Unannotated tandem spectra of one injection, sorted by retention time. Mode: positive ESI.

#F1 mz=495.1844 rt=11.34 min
Peak m/z,Relative intensity
495.184,72
439.201,3
439.122,100
383.060,6
369.177,94
313.116,56
283.105,16
257.054,4
227.043,5
209.055,6
195.039,10
181.024,28
179.044,11
127.014,9

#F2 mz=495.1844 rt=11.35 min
Peak m/z,Relative intensity
486.730,14
478.230,8
477.130,19
440.099,3
439.094,100
436.483,4
435.120,5
431.492,3
369.232,13

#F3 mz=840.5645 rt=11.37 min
Peak m/z,Relative intensity
823.400,48
796.278,3
784.231,6
780.463,4
753.599,22
742.694,9
656.448,5
655.578,100
633.571,8
549.414,4
493.038,3
372.795,3
207.970,10

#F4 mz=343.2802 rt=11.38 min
Peak m/z,Relative intensity
343.277,17
320.850,52
265.937,26
240.229,52
223.109,100
209.093,13
205.098,24
183.078,17
138.991,27
120.981,13
117.069,16
105.069,19
105.032,79
91.053,21

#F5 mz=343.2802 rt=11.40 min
Peak m/z,Relative intensity
326.263,19
325.183,100
299.152,14
297.247,9
283.143,10
269.213,7
243.026,39
231.176,49
225.091,7
223.155,68
219.195,7
211.221,7
197.064,7
119.041,15

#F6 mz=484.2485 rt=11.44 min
Peak m/z,Relative intensity
395.201,17
225.109,100
155.105,7
153.089,4
133.084,4
99.079,4

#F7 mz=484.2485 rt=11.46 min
Peak m/z,Relative intensity
467.257,100
466.401,11
395.889,3
395.212,91
225.088,8

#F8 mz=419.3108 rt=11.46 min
Peak m/z,Relative intensity
390.229,7
329.752,6
307.067,6
149.021,100
141.115,6
132.168,7
128.953,7
127.021,6
117.068,11
92.968,7

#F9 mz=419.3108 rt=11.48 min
Peak m/z,Relative intensity
411.138,19
402.228,11
401.237,19
392.001,4
374.919,3
363.119,3
362.261,3
359.009,7
293.104,38
275.045,100
149.017,12
127.068,39
85.064,4

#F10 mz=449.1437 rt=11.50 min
Peak m/z,Relative intensity
449.143,23
409.780,3
393.081,38
337.019,58
320.849,4
318.851,5
260.989,100
163.013,7
147.115,28

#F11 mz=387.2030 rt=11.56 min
Peak m/z,Relative intensity
331.126,100
285.157,4
275.065,9
231.075,6
229.096,15
175.013,13

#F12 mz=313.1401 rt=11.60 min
Peak m/z,Relative intensity
295.211,63
281.049,11
267.276,8
263.279,6
257.083,8
240.037,6
239.030,17
207.165,25
204.984,100
201.041,11
193.051,11
183.117,6
149.015,10
91.059,20

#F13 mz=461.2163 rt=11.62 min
Peak m/z,Relative intensity
461.213,20
443.212,7
406.130,3
405.145,100
354.233,3
353.182,61
349.134,3

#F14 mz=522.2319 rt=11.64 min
Peak m/z,Relative intensity
506.213,3
505.211,56
504.403,32
503.418,8
466.160,15
464.126,6
462.309,6
449.132,100
337.222,49

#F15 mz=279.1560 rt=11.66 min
Peak m/z,Relative intensity
261.127,46
251.020,4
247.250,10
235.127,4
223.121,8
209.078,6
205.054,100
191.205,4
167.045,8
148.996,16
123.079,4

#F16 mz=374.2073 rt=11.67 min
Peak m/z,Relative intensity
350.414,5
336.096,6
282.275,46
254.245,38
218.195,8
196.059,5
188.106,5
177.198,5
173.974,6
119.084,100
105.032,6
102.924,5
91.053,21

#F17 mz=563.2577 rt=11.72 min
Peak m/z,Relative intensity
563.252,52
554.281,46
546.266,47
545.196,100
535.160,19
519.138,26
517.518,14
507.237,63
503.094,35
500.119,14
487.470,14
451.277,18
416.119,45
363.008,13

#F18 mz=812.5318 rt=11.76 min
Peak m/z,Relative intensity
795.223,8
768.555,3
726.599,4
725.510,100
714.591,34
645.569,8
627.606,75
605.550,67
207.893,66

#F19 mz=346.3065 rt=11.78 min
Peak m/z,Relative intensity
329.298,67
328.357,100
319.052,16
305.089,18
304.243,20
301.992,16
300.278,12
286.151,19
227.091,46
211.122,60
183.238,77
172.073,12
164.209,22
133.035,15

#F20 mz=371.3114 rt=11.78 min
Peak m/z,Relative intensity
361.957,4
355.066,5
310.992,4
285.006,11
268.946,7
268.260,25
195.033,100
138.991,5
129.053,18
116.966,28
111.043,22
105.032,4
101.059,10

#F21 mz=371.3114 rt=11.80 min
Peak m/z,Relative intensity
355.067,48
354.393,5
353.165,16
329.079,13
315.132,4
311.073,4
268.178,17
259.123,100
241.092,32
195.036,3
147.000,20
128.967,20
111.021,3

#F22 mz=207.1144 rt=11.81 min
Peak m/z,Relative intensity
207.114,100
189.161,3
179.083,4
178.075,3
165.111,2
164.928,3
129.068,45
91.053,11

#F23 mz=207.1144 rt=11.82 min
Peak m/z,Relative intensity
204.085,7
190.125,8
189.169,48
179.192,6
166.054,5
165.080,7
150.968,6
147.029,11
137.095,8
129.028,100
127.031,3
111.098,3
95.075,5

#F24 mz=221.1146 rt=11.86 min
Peak m/z,Relative intensity
204.035,8
203.124,84
193.163,6
185.223,8
177.173,7
175.137,6
165.009,100
163.194,6
151.112,6
143.076,13
137.117,13
132.980,5
123.105,6
117.020,12

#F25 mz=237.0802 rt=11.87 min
Peak m/z,Relative intensity
237.080,5
227.922,3
195.034,100
134.977,11
116.967,85

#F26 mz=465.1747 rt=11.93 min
Peak m/z,Relative intensity
448.183,3
447.277,7
433.145,100
424.205,5
409.117,31
405.200,4
387.176,76
331.243,4

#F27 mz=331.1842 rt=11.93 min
Peak m/z,Relative intensity
331.184,100
275.066,3
271.242,9
244.140,4
231.075,4
211.099,4
203.104,6
175.013,24
133.063,3
117.069,11
108.043,11
107.048,3
105.032,4
98.983,23

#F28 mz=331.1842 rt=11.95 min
Peak m/z,Relative intensity
314.299,11
313.169,100
299.234,18
295.155,14
275.046,18
273.216,9
271.251,83
255.085,20
253.072,36
211.143,11
210.203,13
203.154,12
191.109,9
177.186,11

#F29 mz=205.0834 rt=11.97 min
Peak m/z,Relative intensity
188.122,13
187.151,27
177.117,15
163.987,7
163.210,18
149.011,100
146.828,4
144.984,37
143.060,10
133.123,3
109.105,3

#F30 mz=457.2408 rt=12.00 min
Peak m/z,Relative intensity
440.283,30
439.091,100
416.166,12
411.079,13
399.380,25
397.061,43
377.179,15
372.213,26
359.366,17
322.345,20
321.173,21
309.240,14
269.162,18
267.046,13

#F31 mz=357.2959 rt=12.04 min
Peak m/z,Relative intensity
326.849,30
325.136,3
317.856,4
316.854,100
298.844,4
287.004,6
279.953,3
267.964,36
237.916,3
227.922,14
117.069,5
115.038,29
105.032,9
91.053,4

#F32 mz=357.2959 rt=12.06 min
Peak m/z,Relative intensity
341.015,6
340.095,4
339.099,25
325.213,4
321.245,3
301.173,4
245.137,100
239.015,5
227.176,14
133.013,14
114.982,33

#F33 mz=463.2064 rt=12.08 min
Peak m/z,Relative intensity
407.155,4
407.097,100
406.156,11
355.189,19
354.186,31
353.184,6
351.035,35
275.004,51
166.033,5
165.029,13
147.115,7
128.952,4

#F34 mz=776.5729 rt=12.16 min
Peak m/z,Relative intensity
759.298,28
744.699,6
741.780,4
733.037,5
732.386,4
718.402,4
716.326,5
704.203,5
691.288,19
684.171,4
591.644,100
590.562,5
552.380,5
379.027,5

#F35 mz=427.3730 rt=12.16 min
Peak m/z,Relative intensity
269.206,6
212.161,10
194.152,3
159.079,12
147.063,7
129.053,66
111.043,100
101.059,51

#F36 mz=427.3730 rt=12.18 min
Peak m/z,Relative intensity
418.899,4
410.300,13
409.244,5
367.215,3
287.164,26
269.162,100
129.002,13
111.085,4

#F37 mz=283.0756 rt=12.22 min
Peak m/z,Relative intensity
266.280,6
265.249,100
264.267,6
251.240,26
248.249,7
247.209,21
241.151,8
227.179,6
223.101,7
195.081,4
177.151,7
141.146,5
135.040,4
133.059,7

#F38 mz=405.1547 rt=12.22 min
Peak m/z,Relative intensity
349.092,100
293.030,26
175.013,8
119.024,3

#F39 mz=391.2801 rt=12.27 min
Peak m/z,Relative intensity
373.231,6
279.100,100
261.053,24
166.993,16
148.958,91
113.081,29
71.102,7

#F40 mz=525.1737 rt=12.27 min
Peak m/z,Relative intensity
525.173,47
469.112,100
413.050,37
337.019,62
239.044,6
147.115,7

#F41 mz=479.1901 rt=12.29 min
Peak m/z,Relative intensity
479.189,15
447.163,20
423.128,5
391.102,4
369.178,100
245.090,5
193.059,4
189.028,3
181.024,39
179.044,7
163.049,3
149.034,5
147.115,4
117.009,4

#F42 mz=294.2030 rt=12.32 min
Peak m/z,Relative intensity
294.207,36
277.211,7
253.921,15
237.919,9
229.921,32
227.922,43
224.173,47
221.115,37
217.096,10
203.103,20
195.147,17
179.099,6
154.096,100
142.096,9

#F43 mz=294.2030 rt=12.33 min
Peak m/z,Relative intensity
277.140,100
276.170,28
266.114,4
258.262,4
252.127,5
234.969,4
234.095,7
232.228,5
230.128,4
224.198,15
221.132,44
170.216,8
163.109,4
154.175,7

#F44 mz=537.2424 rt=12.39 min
Peak m/z,Relative intensity
447.163,17
416.034,13
403.144,6
369.177,100
360.024,6
345.972,6
344.969,5
300.058,22
299.057,15
282.048,18
281.047,20
219.171,8
149.043,21
147.078,19

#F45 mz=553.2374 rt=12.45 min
Peak m/z,Relative intensity
547.733,3
536.120,17
535.254,19
534.354,4
512.017,4
509.006,4
497.024,7
495.199,100
494.243,3
493.249,14
479.573,6
476.928,5
468.956,5

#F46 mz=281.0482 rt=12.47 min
Peak m/z,Relative intensity
281.048,100
266.996,2
266.016,1
265.016,11
263.141,1
203.081,1
133.099,1
123.115,1
121.099,1
109.100,2
105.032,1
104.991,1
97.100,1
95.084,2

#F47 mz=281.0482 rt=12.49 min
Peak m/z,Relative intensity
263.214,100
253.158,5
245.214,28
239.088,5
225.130,6
221.027,7
207.110,11
193.144,5
189.012,8
175.105,5
169.188,5
165.151,8
147.140,4
105.108,7

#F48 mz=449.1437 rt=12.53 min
Peak m/z,Relative intensity
449.141,88
393.081,100
337.019,54
260.989,75
147.115,11

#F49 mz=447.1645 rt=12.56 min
Peak m/z,Relative intensity
438.937,14
431.268,16
430.171,41
429.201,76
402.190,11
391.131,100
387.300,24
370.184,24
369.250,58
358.149,13
335.017,13
289.202,20
161.084,13
141.116,16

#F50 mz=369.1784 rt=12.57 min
Peak m/z,Relative intensity
352.148,8
351.107,34
327.021,20
313.064,37
311.309,46
308.758,6
295.192,4
281.044,5
249.101,9
180.939,100
147.069,4
98.111,6

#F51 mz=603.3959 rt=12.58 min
Peak m/z,Relative intensity
545.111,11
441.235,17
361.269,38
317.059,13
287.233,100
269.223,64
245.223,10
203.176,12
189.161,20
175.145,13
155.008,65
121.100,13
109.100,17
95.084,27

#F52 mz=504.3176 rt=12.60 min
Peak m/z,Relative intensity
460.455,5
448.166,22
431.228,26
375.167,100
354.187,14
319.103,20
298.131,6
243.082,5
218.100,24
217.096,43
192.874,5
123.848,5
108.043,52
100.111,19

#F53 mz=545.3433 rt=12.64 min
Peak m/z,Relative intensity
528.325,69
527.284,100
510.404,18
502.425,23
489.284,25
485.281,91
482.232,27
461.094,23
459.816,24
445.130,22
371.230,18
357.329,53
351.238,16
330.898,18

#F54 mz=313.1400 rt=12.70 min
Peak m/z,Relative intensity
271.164,17
255.886,22
201.044,33
193.099,64
183.099,29
149.021,44
129.053,30
115.052,14
111.043,51
109.099,11
105.032,100
101.059,24
95.085,14
91.053,84

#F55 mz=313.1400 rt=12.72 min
Peak m/z,Relative intensity
296.275,4
295.246,21
267.302,4
263.293,4
257.254,5
253.303,5
238.968,26
235.137,6
213.155,4
205.038,100
201.146,9
193.179,9
183.118,9
149.014,20

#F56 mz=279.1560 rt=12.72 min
Peak m/z,Relative intensity
261.217,25
261.179,10
243.207,12
201.041,8
161.130,7
149.021,100
147.115,7
137.131,7
135.115,14
123.115,21
121.099,14
109.100,24
107.084,8
95.084,30

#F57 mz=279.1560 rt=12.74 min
Peak m/z,Relative intensity
261.265,33
243.236,6
237.090,3
233.174,3
209.104,5
205.030,100
197.216,5
195.139,3
167.043,6
149.016,25
137.131,4

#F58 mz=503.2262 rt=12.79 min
Peak m/z,Relative intensity
503.225,100
447.164,24
371.194,1
353.183,7
297.121,1
217.096,18

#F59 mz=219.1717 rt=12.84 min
Peak m/z,Relative intensity
203.163,27
202.172,27
201.127,100
178.030,74
173.184,8
163.178,35
161.132,25
159.056,30
157.156,9
149.149,10
125.100,11
101.126,6

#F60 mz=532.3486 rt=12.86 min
Peak m/z,Relative intensity
532.347,6
487.290,28
431.228,85
375.167,100
319.105,4
277.212,6
165.089,4
121.063,3

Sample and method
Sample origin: Homo sapiens
Instrument: LTQ Orbitrap Velos
Study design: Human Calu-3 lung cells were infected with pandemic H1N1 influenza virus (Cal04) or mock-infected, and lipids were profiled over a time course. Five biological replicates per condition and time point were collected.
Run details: method: lipidomics LC-MS/MS, positive mode, C18 column, LTQ Orbitrap Velos; extract: MPLEx chloroform/methanol, organic phase (lipids); material: cultured lung cells, lipid extract; time: 7 h; strain: Calu-3; treatment: pandemic H1N1 influenza virus (Cal04)
Project: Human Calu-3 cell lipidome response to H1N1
